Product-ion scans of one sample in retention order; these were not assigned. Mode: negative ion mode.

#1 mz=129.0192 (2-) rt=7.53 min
m/z (Th) | Int.
84.943 | 19
85.029 | 100
129.019 | 9

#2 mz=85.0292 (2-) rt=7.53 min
m/z (Th) | Int.
68.956 | 8
85.029 | 100

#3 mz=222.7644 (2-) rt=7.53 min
m/z (Th) | Int.
78.919 | 2
80.916 | 2
80.965 | 1
222.765 | 100

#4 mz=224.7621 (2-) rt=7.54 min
m/z (Th) | Int.
78.918 | 1
80.917 | 4
122.976 | 3
224.763 | 100

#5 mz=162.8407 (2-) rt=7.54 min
m/z (Th) | Int.
80.917 | 100
162.841 | 23

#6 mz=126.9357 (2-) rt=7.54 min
m/z (Th) | Int.
82.946 | 100

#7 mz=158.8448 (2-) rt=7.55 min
m/z (Th) | Int.
78.919 | 100
115.040 | 7
116.929 | 9
158.845 | 23

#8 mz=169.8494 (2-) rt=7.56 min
m/z (Th) | Int.
78.919 | 6
80.917 | 13
169.850 | 100

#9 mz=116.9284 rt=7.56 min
m/z (Th) | Int.
99.926 | 11
116.929 | 100

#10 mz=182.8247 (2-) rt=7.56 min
m/z (Th) | Int.
78.919 | 42
80.917 | 43
182.825 | 100

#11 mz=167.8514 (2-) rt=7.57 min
m/z (Th) | Int.
78.919 | 18
80.965 | 1
167.852 | 100

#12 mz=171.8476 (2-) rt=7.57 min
m/z (Th) | Int.
80.917 | 17
171.848 | 100

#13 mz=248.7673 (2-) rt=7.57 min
m/z (Th) | Int.
167.852 | 73
169.850 | 100

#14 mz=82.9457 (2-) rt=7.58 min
m/z (Th) | Int.
66.959 | 100

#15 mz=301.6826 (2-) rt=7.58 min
m/z (Th) | Int.
220.767 | 40
222.765 | 100
301.683 | 5

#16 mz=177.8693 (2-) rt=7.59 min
m/z (Th) | Int.
78.919 | 100
80.917 | 95
160.843 | 23

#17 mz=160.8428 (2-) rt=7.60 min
m/z (Th) | Int.
78.919 | 100
80.917 | 94
160.843 | 45

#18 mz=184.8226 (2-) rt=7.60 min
m/z (Th) | Int.
80.917 | 90
96.960 | 11
184.823 | 100

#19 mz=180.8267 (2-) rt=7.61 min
m/z (Th) | Int.
78.919 | 83
99.926 | 11
180.827 | 100

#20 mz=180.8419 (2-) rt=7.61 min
m/z (Th) | Int.
78.919 | 54
80.916 | 2
99.926 | 8
180.842 | 100

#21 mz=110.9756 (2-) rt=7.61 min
m/z (Th) | Int.
79.957 | 9
80.965 | 1
95.952 | 2
110.976 | 100

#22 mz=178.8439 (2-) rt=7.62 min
m/z (Th) | Int.
78.918 | 3
80.916 | 1
80.965 | 3
99.926 | 9
178.844 | 100

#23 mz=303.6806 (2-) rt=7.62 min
m/z (Th) | Int.
222.765 | 100
224.763 | 68
303.681 | 5

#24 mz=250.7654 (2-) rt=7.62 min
m/z (Th) | Int.
120.960 | 11
169.850 | 100
171.848 | 30

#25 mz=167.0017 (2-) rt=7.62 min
m/z (Th) | Int.
78.919 | 18
80.965 | 100
167.002 | 13

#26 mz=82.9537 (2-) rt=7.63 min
m/z (Th) | Int.
66.959 | 4
82.954 | 100

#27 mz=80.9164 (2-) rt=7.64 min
m/z (Th) | Int.
80.917 | 100

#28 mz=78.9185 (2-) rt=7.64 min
m/z (Th) | Int.
78.919 | 100

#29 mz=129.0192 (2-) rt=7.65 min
m/z (Th) | Int.
85.029 | 100
129.019 | 10

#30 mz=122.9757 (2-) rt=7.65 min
m/z (Th) | Int.
64.970 | 2
79.957 | 52
94.981 | 48
122.976 | 100

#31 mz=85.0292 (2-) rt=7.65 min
m/z (Th) | Int.
68.956 | 4
85.029 | 100

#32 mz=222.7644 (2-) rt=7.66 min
m/z (Th) | Int.
78.919 | 3
80.917 | 2
80.965 | 3
222.765 | 100

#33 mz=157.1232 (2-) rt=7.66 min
m/z (Th) | Int.
114.934 | 1
125.024 | 1
157.123 | 100

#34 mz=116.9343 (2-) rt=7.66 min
m/z (Th) | Int.
99.926 | 100

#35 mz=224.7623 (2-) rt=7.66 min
m/z (Th) | Int.
57.285 | 1
77.262 | 1
78.919 | 1
80.916 | 3
97.768 | 1
105.549 | 1
133.038 | 1
143.108 | 1
148.629 | 1
168.296 | 1
191.010 | 1
206.707 | 1
224.763 | 100
231.522 | 1

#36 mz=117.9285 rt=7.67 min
m/z (Th) | Int.
100.926 | 10
117.929 | 100

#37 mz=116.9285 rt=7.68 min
m/z (Th) | Int.
99.926 | 11
116.929 | 100

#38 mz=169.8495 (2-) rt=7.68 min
m/z (Th) | Int.
78.919 | 6
80.917 | 13
169.850 | 100

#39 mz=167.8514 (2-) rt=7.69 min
m/z (Th) | Int.
78.919 | 16
80.965 | 2
153.007 | 2
167.852 | 100

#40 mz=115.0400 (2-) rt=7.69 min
m/z (Th) | Int.
71.013 | 9
71.050 | 100
97.029 | 12
97.931 | 19
115.040 | 73

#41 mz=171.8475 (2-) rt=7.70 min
m/z (Th) | Int.
80.917 | 18
171.848 | 100

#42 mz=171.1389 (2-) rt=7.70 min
m/z (Th) | Int.
80.917 | 16
96.960 | 22
113.024 | 3
171.139 | 100

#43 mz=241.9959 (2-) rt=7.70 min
m/z (Th) | Int.
79.957 | 22
140.004 | 6
155.989 | 5
185.015 | 8
197.987 | 14
203.965 | 38
208.007 | 13
218.976 | 100
219.980 | 6
237.021 | 37
241.996 | 19
252.021 | 50
253.024 | 5

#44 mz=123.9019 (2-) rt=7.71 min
m/z (Th) | Int.
79.957 | 4
80.956 | 1
94.981 | 2
95.984 | 1
123.902 | 100

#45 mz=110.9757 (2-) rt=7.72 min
m/z (Th) | Int.
79.957 | 9
80.965 | 1
95.934 | 1
95.952 | 2
110.976 | 100

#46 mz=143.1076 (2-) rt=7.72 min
m/z (Th) | Int.
52.321 | 1
53.933 | 1
55.635 | 1
56.131 | 1
57.086 | 1
68.895 | 1
68.998 | 1
69.970 | 1
93.577 | 1
99.045 | 1
100.926 | 4
110.934 | 1
111.009 | 6
116.896 | 1
123.459 | 1
125.061 | 1
137.780 | 1
143.108 | 100

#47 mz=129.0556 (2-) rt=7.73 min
m/z (Th) | Int.
85.029 | 100
129.056 | 14

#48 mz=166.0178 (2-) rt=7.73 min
m/z (Th) | Int.
56.538 | 1
61.988 | 1
79.957 | 10
80.916 | 5
80.965 | 4
102.056 | 2
106.981 | 7
124.007 | 3
138.056 | 4
159.710 | 1
166.018 | 100
171.075 | 1

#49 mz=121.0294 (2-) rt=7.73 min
m/z (Th) | Int.
79.957 | 1
81.086 | 1
87.540 | 1
93.035 | 1
105.728 | 1
114.656 | 1
121.029 | 100
131.865 | 1

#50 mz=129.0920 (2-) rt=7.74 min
m/z (Th) | Int.
85.029 | 100
129.092 | 10

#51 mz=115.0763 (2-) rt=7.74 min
m/z (Th) | Int.
71.050 | 100
97.029 | 12
97.931 | 13
115.076 | 75

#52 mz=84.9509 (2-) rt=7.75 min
m/z (Th) | Int.
68.956 | 4
84.951 | 100

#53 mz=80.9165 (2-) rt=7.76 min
m/z (Th) | Int.
80.917 | 100

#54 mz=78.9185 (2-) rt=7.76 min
m/z (Th) | Int.
78.919 | 100

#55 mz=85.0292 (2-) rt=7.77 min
m/z (Th) | Int.
68.956 | 4
85.029 | 100
97.484 | 1

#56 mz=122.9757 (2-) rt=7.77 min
m/z (Th) | Int.
64.970 | 2
79.957 | 52
94.981 | 50
122.976 | 100

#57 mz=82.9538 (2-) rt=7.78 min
m/z (Th) | Int.
66.959 | 4
82.954 | 100

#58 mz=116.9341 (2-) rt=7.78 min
m/z (Th) | Int.
99.926 | 100

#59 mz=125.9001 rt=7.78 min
m/z (Th) | Int.
56.980 | 2
57.975 | 1
125.900 | 100

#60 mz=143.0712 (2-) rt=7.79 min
m/z (Th) | Int.
59.013 | 6
99.045 | 7
100.926 | 7
101.024 | 7
111.009 | 100
143.071 | 84

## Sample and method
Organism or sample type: Mus musculus
Acquired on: Thermo Exactive Plus Orbitrap
Method: HILIC, negative mode
Material: bone marrow-derived macrophages
Genotype: wild type
Time: 9 h
Treatment: cystine starvation plus LPS
This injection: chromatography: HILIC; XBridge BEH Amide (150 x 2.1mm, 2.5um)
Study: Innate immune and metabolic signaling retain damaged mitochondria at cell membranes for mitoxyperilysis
